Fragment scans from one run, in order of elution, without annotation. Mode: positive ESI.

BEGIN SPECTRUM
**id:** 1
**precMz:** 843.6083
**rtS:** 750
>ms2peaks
[333.1994,14]
[352.2191,7]
[367.2089,14]
[531.3845,9]
[542.2426,8]
[761.6071,7]
[783.5729,8]
[784.5861,9]
[840.6266,8]
[843.6090,100]
END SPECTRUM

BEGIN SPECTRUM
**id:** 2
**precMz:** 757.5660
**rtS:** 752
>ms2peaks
[146.9806,11]
[184.0730,80]
[551.5004,8]
[573.4812,9]
[575.4182,4]
[645.4451,4]
[691.4977,3]
[697.4732,11]
[698.4725,4]
[757.5681,100]
END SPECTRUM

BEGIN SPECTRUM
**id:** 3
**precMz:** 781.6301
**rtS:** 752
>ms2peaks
[146.9814,30]
[184.0751,36]
[246.1512,25]
[290.1397,41]
[334.1244,17]
[336.1430,100]
[392.2044,41]
[599.4929,31]
[723.4983,38]
[724.4911,23]
END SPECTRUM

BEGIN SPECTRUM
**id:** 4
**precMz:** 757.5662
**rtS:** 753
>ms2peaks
[146.9821,13]
[184.0735,64]
[515.3818,4]
[551.5015,6]
[552.5083,5]
[573.4825,6]
[645.4498,7]
[697.4714,12]
[698.4747,5]
[757.5696,100]
END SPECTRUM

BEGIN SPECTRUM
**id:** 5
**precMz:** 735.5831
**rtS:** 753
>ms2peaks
[184.0741,100]
[185.0791,8]
[391.2577,25]
[392.2565,6]
[409.2676,15]
[410.2738,5]
[521.3923,19]
[522.3989,9]
[670.6110,8]
[735.5812,13]
END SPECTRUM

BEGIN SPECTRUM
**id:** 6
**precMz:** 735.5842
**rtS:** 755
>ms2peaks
[184.0727,100]
[185.0768,7]
[279.1344,7]
[391.2570,31]
[392.2658,5]
[409.2668,10]
[521.3962,22]
[651.5341,5]
[670.6047,6]
[735.5769,9]
END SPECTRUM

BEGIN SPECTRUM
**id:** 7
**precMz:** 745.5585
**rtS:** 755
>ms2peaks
[120.9670,14]
[184.0715,67]
[241.0608,11]
[297.1510,16]
[303.0799,11]
[634.4283,11]
[703.4619,12]
[704.4697,12]
[743.5122,13]
[745.5618,100]
END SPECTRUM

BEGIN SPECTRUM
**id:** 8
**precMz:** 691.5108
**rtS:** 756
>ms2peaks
[242.0734,3]
[465.2447,6]
[577.3730,18]
[578.3771,8]
[579.3854,15]
[580.4008,5]
[689.4951,68]
[691.5107,100]
END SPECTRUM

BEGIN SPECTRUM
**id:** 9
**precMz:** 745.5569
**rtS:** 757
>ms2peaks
[184.0731,36]
[223.0511,6]
[239.0566,8]
[605.5006,5]
[633.4326,13]
[634.4413,9]
[689.4963,6]
[742.5121,15]
[743.5233,11]
[745.5594,100]
END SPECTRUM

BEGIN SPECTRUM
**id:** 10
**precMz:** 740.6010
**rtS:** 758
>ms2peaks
[167.0393,13]
[184.0733,46]
[185.0765,12]
[186.0761,14]
[239.0570,100]
[240.0534,14]
[241.0618,13]
[257.0663,35]
[670.6215,36]
[671.6166,14]
END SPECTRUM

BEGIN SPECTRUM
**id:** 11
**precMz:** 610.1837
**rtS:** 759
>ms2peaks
[149.0467,17]
[167.0540,18]
[239.0956,40]
[267.0016,22]
[285.0114,46]
[299.0602,50]
[301.0542,16]
[355.0685,100]
[356.0696,28]
[418.9973,27]
END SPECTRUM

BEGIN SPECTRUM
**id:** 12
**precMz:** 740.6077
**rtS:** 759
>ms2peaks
[149.0623,8]
[184.0771,24]
[193.0459,7]
[221.0453,18]
[239.0545,100]
[240.0543,11]
[257.0667,28]
[369.1876,9]
[670.6060,23]
[671.6106,10]
END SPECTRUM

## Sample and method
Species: Homo sapiens
Instrument: maXis
Material: sputum
Extract: ethyl acetate and methanol
Method: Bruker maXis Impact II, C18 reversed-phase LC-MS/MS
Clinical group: cystic fibrosis
Data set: Longitudinal CF Sputum Samples
Keywords: Cystic Fibrosis
MassIVE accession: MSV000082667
